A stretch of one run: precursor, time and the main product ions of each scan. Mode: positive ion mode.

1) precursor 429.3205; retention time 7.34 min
[
(90.9768;10)
(429.3189;100)
]

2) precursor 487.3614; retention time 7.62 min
[
(263.0459;8)
(319.1099;17)
(375.1721;42)
(376.1754;7)
(415.0205;5)
(487.3599;100)
]

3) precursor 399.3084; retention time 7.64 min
[
(163.0160;7)
(184.0736;5)
(295.1909;8)
(319.1954;9)
(321.2085;6)
(331.2130;5)
(337.2045;16)
(339.2205;11)
(379.3121;6)
(399.3095;100)
]

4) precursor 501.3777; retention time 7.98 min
[
(90.9783;4)
(158.9662;11)
(193.0805;4)
(205.1188;4)
(226.9530;6)
(501.3761;100)
]

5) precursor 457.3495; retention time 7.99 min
[
(237.1106;4)
(261.1294;3)
(457.3505;100)
]

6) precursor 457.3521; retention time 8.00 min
[
(90.9763;5)
(123.0410;11)
(179.0681;5)
(331.2159;5)
(457.3488;100)
]

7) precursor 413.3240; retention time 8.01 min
[
(184.0765;5)
(313.2015;5)
(337.2104;5)
(343.2005;4)
(363.2229;4)
(413.3244;100)
]

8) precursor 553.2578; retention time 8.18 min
[
(211.0951;4)
(419.1953;10)
(553.2560;100)
]

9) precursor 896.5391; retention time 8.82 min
[
(86.0959;7)
(146.9820;21)
(623.5040;9)
(645.4832;45)
(646.4888;18)
(769.4789;48)
(770.4808;19)
(828.5488;100)
(829.5509;52)
(830.5647;12)
]

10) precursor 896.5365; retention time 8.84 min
[
(146.9823;23)
(623.5052;6)
(645.4865;41)
(646.4858;13)
(769.4761;45)
(770.4816;26)
(771.4855;6)
(828.5506;100)
(829.5557;47)
(830.5555;13)
]

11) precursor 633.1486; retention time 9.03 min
[
(123.0424;1)
(158.9611;1)
(167.0564;1)
(223.0619;2)
(226.9505;2)
(285.0101;1)
(311.1425;1)
(356.0734;1)
(357.0630;2)
(633.1490;100)
]

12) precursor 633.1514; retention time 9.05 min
[
(193.0837;4)
(195.0984;5)
(226.9499;9)
(294.8643;5)
(295.1534;3)
(357.0667;6)
(362.8477;3)
(631.4623;4)
(633.1497;100)
]

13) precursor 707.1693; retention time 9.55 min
[
(125.0014;4)
(158.9624;6)
(184.0735;100)
(185.0771;14)
(193.0816;4)
(200.9521;12)
(226.9512;10)
(336.9257;3)
(705.3761;4)
(707.1718;55)
]

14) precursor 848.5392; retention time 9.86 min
[
(146.9820;34)
(226.9527;4)
(575.5042;11)
(597.4868;33)
(598.4924;13)
(721.4799;41)
(722.4838;17)
(780.5527;100)
(781.5551;52)
(782.5601;14)
]

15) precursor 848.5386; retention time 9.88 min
[
(146.9813;30)
(575.5017;8)
(597.4862;32)
(598.4897;10)
(721.4794;40)
(722.4835;18)
(780.5505;100)
(781.5553;48)
(782.5559;12)
(783.5616;5)
]

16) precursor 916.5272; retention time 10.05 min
[
(146.9818;21)
(226.9489;5)
(597.4859;19)
(598.4902;9)
(721.4785;33)
(722.4788;13)
(723.4849;5)
(780.5522;100)
(781.5543;47)
(782.5596;16)
]

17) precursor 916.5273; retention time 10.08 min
[
(146.9818;26)
(226.9519;6)
(575.5039;8)
(597.4849;28)
(598.4918;10)
(721.4771;34)
(722.4783;16)
(780.5507;100)
(781.5549;52)
(782.5601;19)
]

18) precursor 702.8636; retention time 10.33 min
[
(90.9778;5)
(158.9635;24)
(193.0825;5)
(200.9534;7)
(226.9525;100)
(253.1046;3)
(294.9405;6)
(362.9270;12)
(430.9069;7)
(699.4926;4)
]

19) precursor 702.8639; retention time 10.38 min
[
(90.9773;13)
(123.0441;3)
(158.9642;26)
(200.9533;9)
(226.9517;100)
(227.9549;4)
(294.9401;4)
(362.9270;15)
(430.9098;4)
(671.3928;7)
]

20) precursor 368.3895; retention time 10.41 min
[
(123.0406;15)
(137.0576;9)
(162.9991;9)
(179.0676;8)
(193.0825;7)
(221.1133;9)
(237.1089;14)
(238.1141;10)
(277.1395;10)
(368.3891;100)
]

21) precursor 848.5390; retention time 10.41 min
[
(146.9820;28)
(226.9524;13)
(575.5025;11)
(597.4851;31)
(598.4890;14)
(721.4777;38)
(722.4799;18)
(780.5521;100)
(781.5536;54)
(782.5632;24)
]

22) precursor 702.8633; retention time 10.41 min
[
(90.9773;5)
(123.0419;4)
(158.9637;24)
(200.9481;4)
(226.9520;100)
(294.9423;6)
(362.9254;14)
(430.9142;4)
(671.3829;22)
(672.3889;7)
]

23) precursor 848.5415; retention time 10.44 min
[
(146.9816;31)
(226.9500;12)
(575.4996;12)
(597.4858;36)
(598.4882;14)
(721.4783;43)
(722.4832;20)
(780.5504;100)
(781.5550;54)
(782.5623;22)
]

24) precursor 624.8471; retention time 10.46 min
[
(90.9765;8)
(158.9631;13)
(200.9507;10)
(216.9236;16)
(218.9191;5)
(226.9513;31)
(477.9926;5)
(540.0067;11)
(622.0276;100)
(623.0316;13)
]

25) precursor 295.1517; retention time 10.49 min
[
(90.9770;100)
(158.9646;31)
(179.0692;9)
(179.1042;4)
(226.9530;10)
(235.0958;5)
(235.1341;5)
(237.1088;23)
(293.1699;3)
(295.1530;8)
]

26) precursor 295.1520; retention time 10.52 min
[
(90.9764;100)
(123.0406;4)
(158.9639;40)
(160.9654;4)
(179.0682;19)
(226.9524;10)
(235.0958;4)
(237.1119;26)
(293.1363;5)
(295.1514;4)
]

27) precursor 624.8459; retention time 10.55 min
[
(90.9770;4)
(123.0428;4)
(158.9644;17)
(200.9534;11)
(216.9218;22)
(226.9507;31)
(477.9895;4)
(540.0026;9)
(622.0278;100)
(623.0286;15)
]

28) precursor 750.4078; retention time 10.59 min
[
(226.9513;7)
(709.3812;100)
(710.3849;50)
(711.3809;55)
(712.3832;20)
(713.3849;3)
]

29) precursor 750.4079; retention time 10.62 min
[
(216.9241;3)
(226.9518;6)
(709.3798;100)
(710.3838;47)
(711.3801;58)
(712.3823;20)
]

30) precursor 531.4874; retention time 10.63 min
[
(90.9776;19)
(123.0413;6)
(158.9640;21)
(181.0825;4)
(190.9228;5)
(197.0806;4)
(200.9521;22)
(226.9515;8)
(529.4149;5)
(531.4860;100)
]

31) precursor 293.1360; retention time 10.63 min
[
(90.9768;100)
(123.0413;9)
(158.9640;35)
(179.0680;14)
(181.0829;5)
(226.9538;6)
(235.0952;14)
(237.1125;18)
(291.1205;7)
(291.1581;8)
]

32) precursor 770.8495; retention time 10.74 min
[
(90.9760;6)
(158.9640;18)
(195.0023;3)
(200.9518;4)
(216.9241;5)
(226.9521;100)
(294.9377;6)
(362.9273;21)
(430.9166;16)
]

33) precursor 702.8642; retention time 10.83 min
[
(90.9769;8)
(158.9644;27)
(200.9531;4)
(226.9513;100)
(227.9559;4)
(294.9399;5)
(362.9256;16)
(430.9134;4)
]

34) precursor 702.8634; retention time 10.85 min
[
(90.9776;4)
(158.9637;23)
(200.9537;5)
(226.9521;100)
(227.9552;4)
(294.9413;4)
(362.9271;15)
(430.9092;4)
]

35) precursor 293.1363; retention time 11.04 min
[
(90.9773;100)
(158.9634;39)
(179.0684;9)
(195.1005;7)
(205.0836;4)
(226.9518;9)
(235.0939;9)
(235.1297;5)
(237.1110;11)
(291.2294;4)
]

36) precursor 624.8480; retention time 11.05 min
[
(90.9773;4)
(158.9643;21)
(200.9516;12)
(216.9233;29)
(218.9208;10)
(226.9520;49)
(540.0057;11)
(558.0214;5)
(622.0293;100)
(623.0314;14)
]

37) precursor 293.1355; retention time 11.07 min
[
(90.9765;100)
(123.0420;4)
(158.9636;31)
(179.0687;12)
(195.0975;4)
(226.9536;9)
(235.0921;7)
(237.1101;12)
(291.1625;3)
(293.1361;6)
]

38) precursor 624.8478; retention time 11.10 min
[
(90.9772;6)
(158.9640;18)
(200.9526;10)
(216.9221;20)
(218.9197;10)
(226.9517;44)
(352.8983;7)
(540.0061;11)
(622.0269;100)
(623.0322;14)
]

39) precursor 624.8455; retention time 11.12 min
[
(90.9783;8)
(123.0410;6)
(158.9640;29)
(200.9534;10)
(216.9231;33)
(218.9214;6)
(226.9510;55)
(540.0052;9)
(622.0286;100)
(623.0299;14)
]

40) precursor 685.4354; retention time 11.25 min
[
(226.9507;1)
(685.4355;100)
]

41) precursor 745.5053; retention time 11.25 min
[
(83.0607;100)
(90.9773;6)
(158.9640;15)
(200.9523;71)
(226.9516;31)
(336.9273;32)
(404.9168;8)
(685.4352;29)
(686.4350;9)
(709.3828;9)
]

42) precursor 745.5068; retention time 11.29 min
[
(83.0609;30)
(90.9761;8)
(123.0420;8)
(158.9635;12)
(200.9524;100)
(216.9228;8)
(226.9523;44)
(336.9281;48)
(404.9146;16)
(472.9017;9)
]

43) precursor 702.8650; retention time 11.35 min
[
(90.9767;7)
(158.9644;26)
(226.9519;100)
(294.9391;5)
(362.9257;15)
(430.9146;7)
]

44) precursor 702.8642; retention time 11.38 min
[
(90.9770;6)
(158.9642;20)
(226.9521;100)
(227.9554;3)
(294.9374;6)
(362.9275;15)
(430.9156;6)
]

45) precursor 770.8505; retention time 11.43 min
[
(90.9779;4)
(158.9644;20)
(226.9514;100)
(227.9556;3)
(294.9413;6)
(362.9262;24)
(430.9109;14)
]

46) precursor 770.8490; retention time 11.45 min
[
(90.9763;3)
(158.9644;18)
(226.9510;100)
(227.9547;4)
(294.9388;5)
(362.9261;21)
(430.9104;13)
]

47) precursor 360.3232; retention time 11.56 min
[
(90.9769;100)
(158.9645;66)
(226.9512;30)
]

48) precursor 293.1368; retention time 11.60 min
[
(90.9765;100)
(158.9636;41)
(179.0681;11)
(226.9500;13)
(235.0984;3)
(235.1305;3)
(237.1097;13)
(293.1347;4)
]

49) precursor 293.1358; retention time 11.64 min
[
(90.9767;100)
(158.9639;33)
(179.0657;3)
(226.9491;9)
(235.0932;4)
(237.1086;10)
(291.1536;4)
]

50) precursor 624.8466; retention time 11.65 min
[
(90.9759;11)
(158.9636;27)
(200.9509;12)
(216.9234;25)
(218.9216;9)
(226.9503;52)
(264.2680;35)
(540.0074;15)
(622.0273;100)
(623.0279;13)
]

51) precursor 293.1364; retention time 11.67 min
[
(90.9767;100)
(123.0403;3)
(158.9633;32)
(179.0684;14)
(226.9505;13)
(233.1145;3)
(235.0957;5)
(237.1064;9)
]

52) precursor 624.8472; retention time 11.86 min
[
(158.9641;29)
(200.9530;9)
(216.9231;22)
(218.9187;9)
(226.9516;42)
(477.9896;7)
(540.0046;14)
(558.0199;8)
(622.0289;100)
(623.0327;23)
]

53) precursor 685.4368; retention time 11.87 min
[
(90.9765;8)
(123.0425;5)
(137.0561;5)
(158.9635;18)
(200.9519;5)
(209.0767;7)
(216.9232;6)
(226.9530;29)
(683.6331;18)
(685.4362;100)
]

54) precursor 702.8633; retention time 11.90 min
[
(90.9770;5)
(158.9644;23)
(226.9516;100)
(227.9544;4)
(294.9403;7)
(362.9265;17)
(430.9142;7)
]

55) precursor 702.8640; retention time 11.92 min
[
(90.9774;5)
(158.9643;22)
(226.9515;100)
(227.9556;3)
(294.9393;6)
(362.9263;14)
(430.9134;7)
]

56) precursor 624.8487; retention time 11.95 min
[
(90.9760;8)
(158.9644;17)
(200.9517;20)
(216.9224;28)
(218.9227;6)
(226.9511;41)
(540.0091;7)
(558.0168;5)
(622.0273;100)
(623.0323;13)
]

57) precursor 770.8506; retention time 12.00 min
[
(90.9765;5)
(158.9642;15)
(226.9515;100)
(227.9540;4)
(294.9402;9)
(362.9259;17)
(430.9138;9)
]

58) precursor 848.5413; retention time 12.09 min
[
(146.9820;33)
(597.4861;29)
(599.4995;12)
(721.4791;36)
(722.4808;18)
(723.4918;15)
(780.5513;100)
(781.5558;46)
(782.5660;40)
(783.5707;15)
]

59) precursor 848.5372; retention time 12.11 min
[
(146.9817;35)
(597.4854;32)
(598.4890;13)
(721.4774;39)
(722.4816;17)
(723.4915;17)
(780.5503;100)
(781.5544;46)
(782.5640;43)
(783.5709;14)
]

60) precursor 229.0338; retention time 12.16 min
[
(90.9774;6)
(144.9834;8)
(146.9800;4)
(162.9927;100)
(163.9952;6)
(164.9912;58)
(172.9883;48)
(173.9906;3)
(174.9862;28)
(227.0350;3)
]

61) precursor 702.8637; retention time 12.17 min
[
(90.9767;6)
(158.9641;24)
(226.9517;100)
(294.9393;4)
(362.9263;15)
(430.9115;7)
]

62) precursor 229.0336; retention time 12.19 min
[
(116.9515;7)
(118.9672;20)
(119.9731;8)
(128.9635;14)
(144.9802;7)
(150.9569;6)
(162.9930;100)
(164.9913;54)
(172.9883;46)
(174.9860;24)
]

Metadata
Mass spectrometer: maXis
Sample: method: C18 reverse phase, ESI positive, maXis II; run type: blank
Data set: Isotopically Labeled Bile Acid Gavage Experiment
